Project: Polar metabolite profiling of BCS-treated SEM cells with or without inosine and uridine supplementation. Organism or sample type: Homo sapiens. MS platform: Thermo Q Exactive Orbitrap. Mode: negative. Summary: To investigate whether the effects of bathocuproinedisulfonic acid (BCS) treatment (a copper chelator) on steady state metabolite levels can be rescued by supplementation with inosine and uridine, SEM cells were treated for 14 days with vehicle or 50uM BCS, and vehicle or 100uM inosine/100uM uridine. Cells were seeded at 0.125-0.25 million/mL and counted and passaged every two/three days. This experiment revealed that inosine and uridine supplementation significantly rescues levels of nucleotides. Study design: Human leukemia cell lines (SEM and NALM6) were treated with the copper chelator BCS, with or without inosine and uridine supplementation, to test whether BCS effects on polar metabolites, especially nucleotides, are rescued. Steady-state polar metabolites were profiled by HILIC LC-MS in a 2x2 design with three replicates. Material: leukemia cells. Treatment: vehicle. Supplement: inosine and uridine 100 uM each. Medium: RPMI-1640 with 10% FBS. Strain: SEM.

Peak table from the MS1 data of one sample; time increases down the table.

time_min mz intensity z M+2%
6.66 217.017 2.1e5 - -
6.66 251.997 1.8e5 - -
6.66 291.008 1.7e5 - -
6.66 361.077 1.6e5 - -
6.66 132.869 1.5e5 - -
6.66 85.004 1.5e5 - -
6.66 210.034 1.3e5 - -
6.66 207.030 1.3e5 - -
6.66 143.073 7.9e4 - -
6.68 325.184 1.2e6 - -
6.68 112.989 1.2e6 - -
6.68 425.057 6.6e5 1 -
6.68 422.003 3.9e5 - -
6.68 228.993 3.7e5 - -
6.68 325.998 3.0e5 - -
6.68 170.995 2.9e5 - -
6.68 391.088 2.0e5 - -
6.68 151.998 1.6e5 - -
6.68 221.031 1.6e5 - -
6.68 127.041 1.5e5 - -
6.68 131.000 1.1e5 - -
6.68 419.082 9.8e4 - -
6.68 98.967 9.5e4 - -
6.70 226.997 1.3e6 - -
6.70 389.073 1.5e5 - -
6.70 394.080 9.4e4 - -
6.72 75.009 9.9e5 - -
6.72 401.057 7.3e5 - -
6.72 410.074 2.3e5 - -
6.72 377.072 2.2e5 - -
6.72 129.016 1.4e5 - -
6.72 109.042 1.2e5 - -
6.72 345.027 1.2e5 - -
6.72 319.067 1.2e5 - -
6.72 210.984 1.1e5 - -
6.74 88.004 1.5e6 - -
6.74 413.074 5.4e5 - -
6.74 465.105 2.7e5 - -
6.74 331.067 2.6e5 - -
6.74 467.085 2.3e5 - -
